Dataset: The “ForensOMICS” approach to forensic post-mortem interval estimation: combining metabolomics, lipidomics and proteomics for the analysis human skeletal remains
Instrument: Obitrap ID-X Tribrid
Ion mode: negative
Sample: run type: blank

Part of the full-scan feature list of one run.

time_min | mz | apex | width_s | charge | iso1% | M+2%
12.02 | 799.592 | 2.3e4 | 9 | - | - | -
12.02 | 850.815 | 2.2e4 | 13 | - | - | -
12.02 | 537.899 | 2.5e4 | 8 | - | - | -
12.03 | 1000.688 | 2.8e4 | 2 | - | - | -
12.03 | 1006.617 | 2.1e4 | 2 | - | - | -
12.03 | 781.572 | 2.1e4 | 3 | - | - | -
12.03 | 618.351 | 2.1e4 | 8 | - | - | -
12.03 | 370.159 | 2.6e4 | 22 | - | - | -
12.03 | 1170.863 | 2.4e4 | 3 | - | - | -
12.03 | 890.638 | 2.1e4 | 9 | - | - | -
12.03 | 1053.797 | 2.0e4 | 3 | - | - | -
12.04 | 456.251 | 2.2e4 | 4 | - | - | -
12.04 | 994.639 | 2.3e4 | 3 | - | - | -
12.04 | 913.579 | 2.2e4 | 4 | - | - | -
12.05 | 686.428 | 2.9e4 | 7 | - | - | -
12.05 | 607.324 | 2.1e4 | 6 | - | - | -
12.05 | 873.698 | 2.4e4 | 5 | - | - | -
12.05 | 780.564 | 2.0e4 | 8 | - | - | -
12.06 | 1128.816 | 2.8e4 | 2 | - | - | -
12.06 | 459.882 | 2.2e4 | 3 | - | - | -
12.06 | 760.524 | 2.5e4 | 40 | - | - | -
12.07 | 377.243 | 3.0e4 | 10 | - | - | -
12.07 | 548.780 | 2.1e4 | 5 | - | - | -
12.07 | 877.556 | 2.3e4 | 2 | - | - | -
12.07 | 633.342 | 2.3e4 | 12 | - | - | -
12.07 | 914.677 | 2.0e4 | 5 | - | - | -
12.08 | 919.598 | 2.5e4 | 6 | - | - | -
12.08 | 1154.826 | 2.4e4 | 13 | - | - | -
12.08 | 388.857 | 2.1e4 | 11 | - | - | -
12.08 | 1000.686 | 2.2e4 | 2 | - | - | -
12.08 | 1029.683 | 2.2e4 | 4 | - | - | -
12.08 | 710.822 | 2.2e4 | 10 | - | - | -
12.08 | 781.571 | 2.1e4 | 14 | - | - | -
12.08 | 644.380 | 2.1e4 | 5 | - | - | -
12.08 | 1071.729 | 2.0e4 | 5 | - | - | -
12.09 | 1039.730 | 2.1e4 | 2 | - | - | -
12.09 | 1112.855 | 2.1e4 | 3 | - | - | -
12.10 | 927.597 | 3.3e4 | 15 | - | - | -
12.10 | 1057.777 | 2.1e4 | 4 | - | - | -
12.10 | 422.300 | 2.0e4 | 3 | - | - | -
12.10 | 377.243 | 3.2e4 | 3 | - | - | -
12.10 | 1068.809 | 2.9e4 | 8 | - | - | -
12.10 | 1065.671 | 2.7e4 | 16 | - | - | -
12.10 | 1006.615 | 2.6e4 | 3 | - | - | -
12.10 | 599.327 | 2.5e4 | 4 | - | - | -
12.12 | 949.590 | 2.9e4 | 8 | - | - | -
12.12 | 644.848 | 2.7e4 | 4 | - | - | -
12.12 | 1169.863 | 2.5e4 | 3 | - | - | -
12.12 | 398.885 | 2.4e4 | 21 | - | - | -
12.12 | 971.646 | 2.2e4 | 6 | - | - | -
12.12 | 1000.686 | 2.1e4 | 3 | - | - | -
12.12 | 487.305 | 2.2e4 | 4 | - | - | -
12.13 | 1180.854 | 2.8e4 | 39 | - | - | -
12.13 | 1069.807 | 2.1e4 | 24 | - | - | -
12.13 | 1040.734 | 2.6e4 | 9 | - | - | -
12.13 | 685.422 | 2.5e4 | 18 | - | - | -
12.14 | 443.896 | 2.3e4 | 2 | - | - | -
12.14 | 752.409 | 2.5e4 | 5 | - | - | -
12.14 | 488.322 | 2.5e4 | 35 | - | - | -
12.14 | 1071.728 | 2.0e4 | 3 | - | - | -
12.14 | 829.584 | 4.1e4 | 35 | - | - | -
12.14 | 600.851 | 2.1e4 | 4 | - | - | -
12.15 | 556.873 | 2.6e4 | 24 | - | - | -
12.15 | 1187.871 | 2.2e4 | 2 | - | - | -
12.15 | 1076.717 | 3.0e4 | 33 | - | - | -
12.15 | 395.263 | 2.1e4 | 9 | - | - | -
12.15 | 844.798 | 2.1e4 | 5 | - | - | -
12.16 | 632.806 | 2.5e4 | 4 | - | - | -
12.16 | 459.882 | 2.4e4 | 16 | - | - | -
12.16 | 607.324 | 2.4e4 | 5 | - | - | -
12.16 | 1057.777 | 2.2e4 | 6 | - | - | -
12.16 | 429.323 | 2.1e4 | 5 | - | - | -
12.16 | 589.899 | 2.0e4 | 6 | - | - | -
12.16 | 721.410 | 2.7e4 | 16 | - | - | -
12.16 | 907.635 | 2.4e4 | 9 | - | - | -
12.16 | 598.852 | 2.3e4 | 2 | - | - | -
12.16 | 891.676 | 2.3e4 | 4 | - | - | -
12.16 | 874.701 | 2.2e4 | 4 | - | - | -
12.16 | 572.342 | 2.0e4 | 5 | - | - | -
12.17 | 1105.875 | 3.0e4 | 19 | - | - | -
12.17 | 618.351 | 2.4e4 | 11 | - | - | -
12.17 | 685.340 | 2.3e4 | 14 | - | - | -
12.17 | 1151.878 | 2.2e4 | 12 | - | - | -
12.17 | 914.678 | 2.2e4 | 3 | - | - | -
12.18 | 1194.923 | 2.2e4 | 2 | - | - | -
12.18 | 854.604 | 2.1e4 | 2 | - | - | -
12.18 | 487.305 | 2.0e4 | 4 | - | - | -
12.19 | 799.593 | 2.3e4 | 5 | - | - | -
12.19 | 1216.838 | 2.9e4 | 37 | - | - | -
12.19 | 913.605 | 2.6e4 | 2 | - | - | -
12.19 | 1077.720 | 2.4e4 | 19 | - | - | -
12.19 | 942.780 | 2.4e4 | 11 | - | - | -
12.19 | 784.826 | 2.1e4 | 3 | - | - | -
12.19 | 823.540 | 2.0e4 | 22 | - | - | -
12.19 | 1066.672 | 2.1e4 | 2 | - | - | -
12.20 | 1127.815 | 2.6e4 | 8 | - | - | -
12.20 | 662.827 | 2.4e4 | 2 | - | - | -
12.20 | 1078.718 | 2.2e4 | 8 | - | - | -
12.21 | 1147.716 | 2.1e4 | 4 | - | - | -
12.22 | 874.701 | 2.6e4 | 9 | - | - | -
12.22 | 643.374 | 2.1e4 | 20 | - | - | -
12.22 | 994.639 | 2.3e4 | 2 | - | - | -
12.22 | 1217.842 | 2.7e4 | 16 | - | - | -
12.23 | 764.768 | 2.5e4 | 24 | - | - | -
12.23 | 1015.817 | 2.1e4 | 6 | - | - | -
12.24 | 1069.804 | 2.2e4 | 2 | - | - | -
12.24 | 730.815 | 2.1e4 | 5 | - | - | -
12.24 | 972.659 | 2.6e4 | 5 | 1 | 86 | -
12.24 | 652.798 | 2.2e4 | 8 | - | - | -
12.25 | 756.462 | 2.6e4 | 7 | - | - | -
12.25 | 919.598 | 2.5e4 | 8 | - | - | -
12.25 | 1006.615 | 2.4e4 | 11 | - | - | -
12.25 | 897.580 | 2.2e4 | 5 | - | - | -
12.25 | 494.151 | 2.1e4 | 6 | - | - | -
12.25 | 995.642 | 2.1e4 | 5 | - | - | -
12.25 | 1053.799 | 2.1e4 | 7 | - | - | -
12.25 | 929.596 | 3.0e4 | 9 | - | - | -
12.25 | 855.558 | 2.3e4 | 6 | - | - | -
12.25 | 1071.730 | 2.0e4 | 2 | - | - | -
12.25 | 686.752 | 2.4e4 | 40 | - | - | -
12.26 | 1183.893 | 2.0e4 | 2 | - | - | -
12.26 | 527.288 | 2.6e4 | 2 | - | - | -
12.26 | 595.857 | 2.3e4 | 2 | - | - | -
12.27 | 644.380 | 2.1e4 | 3 | - | - | -
12.27 | 559.306 | 2.0e4 | 9 | - | - | -
12.27 | 1146.711 | 2.3e4 | 6 | - | - | -
12.27 | 482.790 | 2.3e4 | 3 | - | - | -
12.27 | 943.636 | 2.3e4 | 3 | - | - | -
12.27 | 1000.688 | 2.2e4 | 3 | - | - | -
12.27 | 616.767 | 2.2e4 | 21 | - | - | -
12.27 | 789.604 | 2.5e4 | 14 | - | - | -
12.27 | 947.737 | 2.2e4 | 5 | - | - | -
12.27 | 1095.841 | 2.1e4 | 6 | - | - | -
12.28 | 1005.612 | 3.4e4 | 33 | - | - | -
12.28 | 722.406 | 2.8e4 | 12 | - | - | -
12.28 | 1170.863 | 2.7e4 | 4 | - | - | -
12.28 | 624.861 | 2.2e4 | 22 | - | - | -
12.28 | 632.806 | 2.2e4 | 7 | - | - | -
12.29 | 519.388 | 2.6e4 | 23 | - | - | -
12.29 | 1112.853 | 2.1e4 | 4 | - | - | -
12.29 | 872.631 | 3.3e4 | 17 | - | - | -
12.29 | 550.777 | 2.7e4 | 8 | - | - | -
12.29 | 1069.806 | 2.0e4 | 9 | - | - | -
12.30 | 928.599 | 3.4e4 | 4 | - | - | -
12.30 | 1066.672 | 2.4e4 | 4 | - | - | -
12.30 | 1147.715 | 2.1e4 | 4 | - | - | -
12.31 | 1155.829 | 3.0e4 | 17 | - | - | -
12.32 | 521.912 | 2.9e4 | 32 | - | - | -
12.32 | 908.641 | 2.3e4 | 1 | - | - | -
12.32 | 535.383 | 2.2e4 | 3 | - | - | -
12.32 | 1122.887 | 2.0e4 | 2 | - | - | -
12.32 | 972.655 | 2.2e4 | 10 | 1 | 74 | -
12.32 | 428.843 | 2.1e4 | 10 | - | - | -
12.32 | 941.777 | 3.5e4 | 12 | 1 | 59 | -
12.32 | 618.350 | 2.5e4 | 3 | - | - | -
12.32 | 1078.717 | 2.3e4 | 8 | - | - | -
12.32 | 583.213 | 2.2e4 | 9 | - | - | -
12.32 | 482.790 | 2.1e4 | 3 | - | - | -
12.33 | 561.345 | 2.3e4 | 14 | - | - | -
12.33 | 536.197 | 2.5e4 | 35 | - | - | -
12.34 | 700.793 | 2.5e4 | 15 | - | - | -
12.34 | 548.780 | 2.1e4 | 11 | - | - | -
12.34 | 781.572 | 2.0e4 | 4 | - | - | -
12.34 | 786.840 | 2.6e4 | 12 | - | - | -
12.35 | 377.243 | 2.9e4 | 6 | - | - | -
12.35 | 1127.815 | 3.4e4 | 19 | - | - | -
12.35 | 1015.818 | 2.5e4 | 5 | - | - | -
12.35 | 1006.616 | 2.4e4 | 1 | - | - | -
12.35 | 1029.686 | 2.3e4 | 6 | - | - | -
12.35 | 1169.862 | 3.0e4 | 12 | - | - | -
12.36 | 840.470 | 2.4e4 | 6 | - | - | -
12.36 | 598.852 | 2.3e4 | 26 | - | - | -
12.36 | 913.576 | 2.1e4 | 2 | - | - | -
12.37 | 1068.809 | 3.0e4 | 8 | - | - | -
12.37 | 1000.686 | 2.8e4 | 2 | - | - | -
12.37 | 1065.671 | 2.3e4 | 13 | - | - | -
12.37 | 584.810 | 2.2e4 | 3 | - | - | -
12.38 | 1235.971 | 2.1e4 | 2 | - | - | -
12.38 | 840.786 | 2.5e4 | 36 | - | - | -
12.38 | 1194.925 | 2.4e4 | 8 | - | - | -
12.38 | 1006.616 | 2.7e4 | 3 | - | - | -
12.38 | 768.780 | 2.2e4 | 1 | - | - | -
12.40 | 914.580 | 2.1e4 | 9 | - | - | -
12.40 | 1095.844 | 2.1e4 | 5 | - | - | -
12.40 | 990.698 | 2.6e4 | 11 | - | - | -
12.40 | 1128.817 | 2.4e4 | 8 | - | - | -
12.40 | 1066.672 | 2.4e4 | 7 | - | - | -
12.40 | 1183.894 | 2.3e4 | 5 | - | - | -
12.40 | 1151.878 | 2.2e4 | 4 | - | - | -
12.40 | 1040.735 | 2.2e4 | 8 | - | - | -
12.40 | 586.808 | 2.2e4 | 2 | - | - | -
12.40 | 634.888 | 2.0e4 | 3 | - | - | -
12.41 | 685.422 | 2.7e4 | 2 | - | - | -
12.41 | 612.298 | 2.5e4 | 8 | - | - | -
12.41 | 947.737 | 2.3e4 | 10 | - | - | -
12.41 | 855.558 | 2.1e4 | 8 | - | - | -
12.41 | 924.710 | 2.0e4 | 1 | - | - | -
12.41 | 584.810 | 2.0e4 | 2 | - | - | -
12.41 | 756.462 | 2.1e4 | 8 | - | - | -
12.42 | 658.809 | 2.1e4 | 9 | - | - | -
